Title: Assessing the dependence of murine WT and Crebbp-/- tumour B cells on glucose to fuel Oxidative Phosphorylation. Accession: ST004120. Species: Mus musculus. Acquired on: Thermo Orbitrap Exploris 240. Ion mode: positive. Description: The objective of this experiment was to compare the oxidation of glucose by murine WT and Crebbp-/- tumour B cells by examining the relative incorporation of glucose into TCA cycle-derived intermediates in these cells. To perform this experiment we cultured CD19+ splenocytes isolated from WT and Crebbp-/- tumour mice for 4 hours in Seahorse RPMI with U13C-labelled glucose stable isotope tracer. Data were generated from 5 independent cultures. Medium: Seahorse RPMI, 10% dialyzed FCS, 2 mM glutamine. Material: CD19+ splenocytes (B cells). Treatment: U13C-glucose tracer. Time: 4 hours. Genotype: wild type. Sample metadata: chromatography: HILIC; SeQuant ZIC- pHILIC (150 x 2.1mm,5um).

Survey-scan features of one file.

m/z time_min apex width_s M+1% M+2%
128.942 15.16 5.6e4 14 - -
866.732 15.16 5.4e4 5 - -
84.314 15.16 4.8e4 9 - -
592.805 15.17 8.6e5 9 7 -
811.804 15.17 8.5e5 9 18 -
212.033 15.17 8.4e5 12 5 -
314.903 15.17 8.4e5 10 - -
685.830 15.17 8.0e5 9 15 -
760.794 15.17 7.3e5 10 - -
643.839 15.17 7.3e5 8 8 -
853.795 15.17 6.9e5 13 23 -
780.803 15.17 5.8e5 8 - -
782.776 15.17 5.8e5 11 15 -
398.885 15.17 5.5e5 10 - -
665.821 15.17 4.2e5 10 - -
747.831 15.17 4.2e5 10 - -
106.972 15.17 3.7e5 17 - -
590.856 15.17 3.6e5 10 - -
804.758 15.17 3.5e5 11 - -
895.786 15.17 3.2e5 10 - -
166.975 15.17 2.8e5 7 - -
749.803 15.17 2.7e5 11 - -
354.896 15.17 2.7e5 11 - -
759.323 15.17 2.6e5 6 71 -
70.317 15.17 2.6e5 10 - -
539.847 15.17 2.5e5 9 - -
843.305 15.17 2.4e5 8 73 -
698.768 15.17 2.3e5 9 - -
559.856 15.17 2.3e5 7 - -
72.759 15.17 1.9e5 6 - -
742.758 15.17 1.9e5 9 - -
675.340 15.17 1.4e5 8 - -
813.776 15.17 1.3e5 12 - -
729.794 15.17 1.3e5 13 - -
602.350 15.17 1.3e5 6 - -
644.340 15.17 1.3e5 9 47 -
697.323 15.17 1.2e5 8 44 -
85.221 15.17 1.1e5 9 - -
865.288 15.17 1.1e5 13 68 -
292.921 15.17 9.8e4 9 - -
175.133 15.17 8.3e4 14 - -
77.644 15.17 7.9e4 5 - -
866.758 15.17 7.7e4 13 - -
254.933 15.17 7.7e4 11 - -
316.921 15.17 7.6e4 11 - -
86.537 15.17 7.6e4 13 - -
711.757 15.17 7.0e4 10 - -
91.422 15.17 6.9e4 12 - -
70.755 15.17 6.3e4 9 - -
95.219 15.17 4.6e4 5 - -
842.804 15.19 9.0e5 11 - -
862.813 15.19 8.6e5 9 10 -
674.839 15.19 8.2e5 10 24 -
658.775 15.19 7.9e5 10 - -
720.776 15.19 5.8e5 10 - -
612.838 15.19 4.5e5 8 - -
663.848 15.19 4.4e5 9 - -
789.822 15.19 4.3e5 10 - -
705.839 15.19 3.9e5 9 - -
873.804 15.19 3.4e5 8 - -
497.856 15.19 2.6e5 6 - -
581.838 15.19 2.6e5 10 - -
812.305 15.19 2.3e5 7 65 -
764.739 15.19 2.3e5 10 - -
833.786 15.19 2.2e5 13 - -
717.332 15.19 2.1e5 8 - -
718.803 15.19 2.0e5 11 - -
79.648 15.19 2.0e5 5 - -
686.331 15.19 1.8e5 8 68 -
802.785 15.19 1.7e5 11 - -
748.332 15.19 1.5e5 7 - -
203.085 15.19 1.4e5 18 - -
122.058 15.19 1.3e5 10 - -
771.785 15.19 1.3e5 11 - -
226.995 15.19 1.0e5 10 - -
517.865 15.19 1.0e5 5 - -
77.206 15.19 9.9e4 11 - -
82.090 15.19 9.8e4 9 - -
645.811 15.19 9.1e4 14 - -
792.296 15.19 8.7e4 10 80 -
186.957 15.19 8.7e4 12 - -
271.188 15.19 8.5e4 12 - -
572.821 15.19 7.6e4 5 - -
633.349 15.19 7.3e4 14 - -
79.725 15.19 7.3e4 6 - -
591.358 15.19 7.0e4 13 - -
750.305 15.19 5.6e4 13 - -
356.914 15.19 5.0e4 11 - -
769.813 15.20 9.5e5 9 - -
442.901 15.20 5.8e5 12 - -
234.924 15.20 5.7e5 16 - -
601.848 15.20 4.5e5 10 - -
274.918 15.20 3.8e5 11 - -
864.786 15.20 3.5e5 11 21 -
168.950 15.20 2.7e5 16 - -
854.296 15.20 1.9e5 9 85 -
687.803 15.20 1.7e5 13 - -
885.296 15.20 1.5e5 11 - -
781.305 15.20 1.2e5 10 - -
823.297 15.20 1.2e5 10 - -
119.070 15.20 9.1e4 50 - -
886.769 15.20 8.9e4 11 - -
541.820 15.20 8.9e4 15 - -
234.902 15.20 8.8e4 13 - -
234.937 15.20 7.9e4 8 - -
870.704 15.20 7.7e4 11 - -
98.311 15.20 7.3e4 10 - -
622.358 15.20 6.8e4 6 - -
250.949 15.20 6.7e4 16 - -
613.340 15.20 6.7e4 13 - -
168.954 15.20 6.3e4 14 - -
168.938 15.20 6.0e4 16 - -
707.812 15.22 3.7e5 9 - -
831.813 15.22 3.2e5 10 - -
623.830 15.22 2.6e5 11 - -
739.314 15.22 1.3e5 9 - -
234.868 15.22 1.1e5 11 - -
728.823 15.22 9.3e4 11 - -
656.803 15.22 8.5e4 14 - -
312.908 15.22 7.6e4 17 - -
274.847 15.22 7.2e4 12 - -
209.942 15.22 5.6e4 10 - -
234.911 15.23 5.1e5 13 - -
168.942 15.23 2.2e5 4 - -
253.932 15.23 1.5e5 9 - -
594.834 15.23 1.4e5 10 - -
667.793 15.23 1.1e5 11 - -
780.835 15.23 8.7e4 6 - -
488.844 15.23 8.2e4 13 - -
318.888 15.23 7.3e4 6 - -
374.858 15.25 8.2e4 17 - -
332.869 15.25 7.0e4 12 - -
605.793 15.25 6.8e4 17 - -
210.943 15.25 6.3e4 14 - -
226.936 15.25 6.2e4 11 - -
266.897 15.25 5.7e4 14 - -
832.314 15.25 5.7e4 4 - -
128.950 15.26 4.6e5 4 - -
824.768 15.26 5.3e4 6 - -
261.121 15.28 7.3e4 16 - -
896.788 15.28 5.4e4 9 - -
193.133 15.28 4.7e4 5 - -
142.948 15.28 4.7e4 9 - -
316.189 15.29 4.7e4 10 - -
263.146 15.31 4.9e4 15 - -
95.061 15.32 8.7e5 12 - -
212.088 15.32 8.5e4 6 - -
144.927 15.37 6.2e5 5 - -
808.800 15.37 8.4e4 6 - -
850.791 15.39 1.0e5 6 - -
766.808 15.39 8.4e4 6 - -
861.781 15.39 6.4e4 6 - -
830.781 15.39 5.6e4 5 - -
704.808 15.39 5.4e4 6 - -
682.826 15.39 5.2e4 4 - -
892.782 15.39 5.0e4 6 - -
212.090 15.40 1.3e5 4 - -
777.799 15.40 9.2e4 5 - -
819.790 15.40 7.8e4 5 - -
198.120 15.40 7.4e4 81 - -
735.808 15.40 7.0e4 5 - -
215.094 15.40 6.9e4 16 - -
693.817 15.40 6.7e4 6 - -
788.791 15.40 6.0e4 6 - -
724.817 15.40 4.9e4 7 - -
670.804 15.42 1.6e5 7 - -
732.804 15.42 1.5e5 7 - -
816.787 15.42 1.3e5 6 - -
692.786 15.42 1.1e5 6 - -
524.821 15.42 9.9e4 7 - -
568.785 15.42 9.5e4 7 - -
838.769 15.42 8.8e4 5 - -
785.786 15.42 7.2e4 4 - -
827.778 15.42 6.4e4 5 - -
858.777 15.42 5.9e4 5 - -
743.794 15.42 5.1e4 5 - -
356.856 15.43 4.5e5 8 - -
396.849 15.43 3.1e5 7 - -
462.821 15.43 2.2e5 7 - -
418.857 15.43 1.9e5 7 - -
440.838 15.43 1.9e5 7 - -
648.822 15.43 1.5e5 7 - -
502.839 15.43 1.4e5 7 - -
564.839 15.43 1.2e5 7 - -
608.804 15.43 1.2e5 7 - -
586.821 15.43 1.2e5 6 - -
754.786 15.43 1.0e5 5 - -
502.813 15.43 9.9e4 6 - -
312.892 15.43 8.6e4 8 - -
630.786 15.43 7.7e4 5 - -
546.803 15.43 6.9e4 6 - -
710.822 15.43 6.1e4 7 - -
626.840 15.43 5.5e4 7 - -
714.769 15.43 5.4e4 7 - -
290.884 15.45 8.8e5 8 3 7
334.874 15.45 3.3e5 8 - -
542.857 15.45 1.7e5 7 - -
480.857 15.45 1.1e5 7 - -
396.874 15.45 9.0e4 8 - -
832.760 15.45 7.9e4 6 - -
770.760 15.45 7.4e4 5 - -
224.912 15.45 6.9e4 8 - -
624.777 15.45 5.7e4 5 - -
184.920 15.46 7.8e5 9 - -
412.823 15.46 1.8e5 7 - -
478.794 15.46 1.3e5 7 - -
456.812 15.46 1.1e5 7 - -
664.796 15.46 1.1e5 6 - -
748.778 15.46 1.1e5 6 - -
268.902 15.46 9.8e4 8 - -
602.796 15.46 9.4e4 5 - -
496.831 15.46 9.4e4 7 - -
686.778 15.46 9.2e4 6 - -
708.759 15.46 5.7e4 5 - -
584.759 15.46 5.6e4 5 - -
186.918 15.46 5.5e4 12 - -
518.787 15.46 5.3e4 6 - -
726.794 15.46 5.0e4 7 - -
306.858 15.48 5.4e5 10 - -
372.830 15.48 2.8e5 7 - -
558.831 15.48 1.4e5 7 - -
146.926 15.48 1.3e5 12 - -
518.813 15.48 1.1e5 6 - -
680.770 15.48 1.0e5 8 - -
580.814 15.48 1.0e5 7 - -
764.752 15.48 9.9e4 5 - -
494.768 15.48 8.9e4 9 - -
702.752 15.48 8.7e4 6 - -
308.856 15.48 7.8e4 10 - -
786.734 15.48 6.6e4 4 - -
540.795 15.48 6.1e4 6 - -
848.734 15.48 5.1e4 5 - -
640.751 15.48 5.0e4 7 - -
724.733 15.48 4.8e4 5 - -
642.814 15.48 4.6e4 6 - -
266.866 15.49 1.0e6 22 - -
214.091 15.49 8.4e5 15 - -
350.848 15.49 2.6e5 10 - -
268.864 15.49 1.5e5 11 - -
450.804 15.49 1.2e5 19 - -
434.830 15.49 1.1e5 7 - -
328.866 15.49 9.3e4 9 - -
412.848 15.49 9.0e4 6 - -
718.726 15.49 8.5e4 8 - -
472.786 15.49 8.4e4 9 - -
780.726 15.49 7.8e4 8 - -
618.769 15.49 7.6e4 8 - -
534.787 15.49 7.1e4 9 - -
556.769 15.49 5.2e4 7 - -
284.876 15.49 5.2e4 24 - -
802.708 15.49 4.6e4 7 - -
388.804 15.51 1.8e5 20 - -
574.805 15.51 1.5e5 18 - -
428.797 15.51 1.4e5 9 - -
596.787 15.51 1.1e5 9 - -
696.744 15.51 1.0e5 9 28 36
512.805 15.51 9.0e4 9 - -
322.832 15.53 4.3e5 18 - -
366.822 15.53 2.3e5 18 - -
612.761 15.53 1.3e5 16 - -
712.718 15.53 1.2e5 14 - -
444.770 15.53 9.0e4 17 - -
510.742 15.53 8.7e4 8 - -
796.700 15.53 8.6e4 16 27 38
80.954 15.53 8.4e4 13 - -
266.152 15.53 4.8e4 17 - -
368.820 15.53 4.4e4 17 - -
284.838 15.54 1.8e5 16 - -
590.779 15.54 1.5e5 15 - -
202.892 15.54 1.1e5 17 - -
466.778 15.54 1.1e5 16 - -
528.779 15.54 9.5e4 15 - -
332.162 15.54 6.7e4 17 - -
550.761 15.54 6.2e4 17 - -
762.694 15.54 5.0e4 13 - -
406.776 15.54 4.4e4 14 - -
212.088 15.56 1.4e5 21 - -
428.822 15.56 8.6e4 19 - -
526.716 15.56 7.3e4 15 - -
260.858 15.56 5.4e4 12 - -
674.762 15.56 4.8e4 14 - -
200.894 15.57 8.6e5 18 - -
344.840 15.57 9.8e4 17 - -
324.830 15.57 9.3e4 18 - -
488.760 15.57 7.6e4 17 - -
734.699 15.57 6.7e4 16 - -
634.743 15.57 6.5e4 17 - -
504.735 15.59 7.0e4 13 - -
282.840 15.60 8.6e5 17 3 -
216.868 15.60 5.2e5 14 - -
421.174 15.60 3.7e5 37 22 -
96.928 15.60 3.1e5 10 - -
338.806 15.60 2.7e5 13 - -
232.842 15.60 1.4e5 10 - -
354.780 15.60 1.3e5 10 - -
218.866 15.60 1.3e5 12 - -
420.752 15.60 1.0e5 11 - -
277.095 15.60 9.1e4 22 - -
340.804 15.60 8.6e4 12 - -
544.753 15.60 7.7e4 12 - -
750.673 15.60 7.5e4 12 - -
650.717 15.60 7.4e4 14 - -
812.674 15.60 7.2e4 14 - -
566.735 15.60 6.1e4 13 - -
316.786 15.60 5.9e4 9 - -
608.751 15.60 5.5e4 12 - -
276.832 15.60 5.2e4 10 - -
234.840 15.60 5.0e4 10 - -
630.733 15.60 5.0e4 12 - -
542.690 15.60 4.8e4 10 - -
520.708 15.60 4.7e4 10 - -
506.797 15.60 4.7e4 9 - -
446.794 15.60 4.5e4 13 - -
298.814 15.62 6.3e5 12 - -
382.796 15.62 2.3e5 14 - -
300.812 15.62 1.6e5 12 - -
628.735 15.62 1.6e5 12 - -
314.788 15.62 1.4e5 10 - -
198.923 15.62 1.3e5 14 - -
398.770 15.62 1.3e5 8 - -
360.814 15.62 1.0e5 12 - -
728.692 15.62 9.9e4 12 40 42
744.666 15.62 9.9e4 7 - -
482.752 15.62 7.9e4 12 - -
622.727 15.62 7.7e4 8 - -
766.647 15.62 6.9e4 7 - -
660.684 15.62 6.5e4 6 - -
828.648 15.62 6.4e4 9 - -
220.133 15.62 6.4e4 174 - -
460.744 15.62 6.3e4 11 - -
666.692 15.62 5.8e4 12 - -
646.707 15.62 5.6e4 10 - -
356.778 15.62 5.4e4 11 - -
560.727 15.62 5.3e4 8 - -
376.788 15.62 5.2e4 8 - -
690.736 15.62 4.9e4 12 - -
747.668 15.62 4.7e4 8 - -
582.709 15.62 4.4e4 10 - -
706.710 15.62 4.4e4 9 - -
243.981 15.64 2.3e5 15 - -
606.753 15.64 1.5e5 11 - -
444.796 15.64 1.3e5 14 - -
644.709 15.64 1.2e5 11 - -
460.770 15.64 1.1e5 10 - -
384.794 15.64 7.4e4 14 - -
288.007 15.64 4.6e4 17 - -
404.778 15.65 1.4e5 15 - -
327.008 15.67 6.3e4 97 - -
232.040 15.68 9.4e4 29 - -
351.132 15.68 4.5e4 36 - -
238.891 15.70 4.9e4 15 - -
118.086 15.71 5.9e5 30 - -
212.090 15.73 2.3e5 13 - -
274.826 15.73 4.5e4 13 - -
258.852 15.75 5.4e4 17 - -
580.813 15.75 4.5e4 11 - -
144.927 15.76 8.2e5 5 - -
300.841 15.76 7.3e4 18 - -
234.869 15.76 6.5e4 22 - -
196.878 15.76 5.2e4 15 - -
194.085 15.78 5.8e5 27 - -
377.997 15.78 6.3e4 16 - -
218.860 15.78 4.7e4 20 - -
312.026 15.80 6.9e4 24 - -
406.806 15.80 4.6e4 12 - -
180.904 15.81 1.0e5 26 - -
418.856 15.81 4.5e4 16 - -
144.927 15.83 6.8e5 16 - -
128.954 15.83 6.5e5 10 - -
250.892 15.83 6.2e5 16 - -
234.918 15.83 4.4e5 18 - -
290.884 15.83 3.9e5 14 - -
274.910 15.83 2.7e5 9 - -
356.856 15.83 1.8e5 9 - -
334.874 15.83 1.5e5 12 - -
340.882 15.83 1.0e5 6 - -
396.849 15.83 8.9e4 10 - -
412.823 15.83 8.3e4 11 - -
318.900 15.83 7.8e4 10 - -
709.935 15.83 5.9e4 31 - -
462.820 15.83 5.8e4 11 - -
440.838 15.83 5.7e4 9 - -
542.858 15.83 5.5e4 9 - -
478.794 15.83 5.0e4 12 - -
502.839 15.83 5.0e4 9 - -
252.890 15.83 5.0e4 16 - -
402.882 15.83 5.0e4 5 - -
282.871 15.83 4.5e4 19 - -
242.878 15.84 7.7e4 20 - -
202.886 15.84 6.6e4 18 - -
324.860 15.84 5.8e4 12 - -
222.917 15.86 5.0e4 24 - -
95.061 15.88 9.0e5 11 - -
118.086 15.88 6.1e5 9 - -
272.033 15.88 6.0e4 23 - -
196.938 15.88 5.6e4 21 - -
168.946 15.89 2.2e5 28 - -
152.047 15.89 8.4e4 199 - -
213.101 15.91 7.9e4 25 - -
234.923 15.91 5.6e4 9 - -
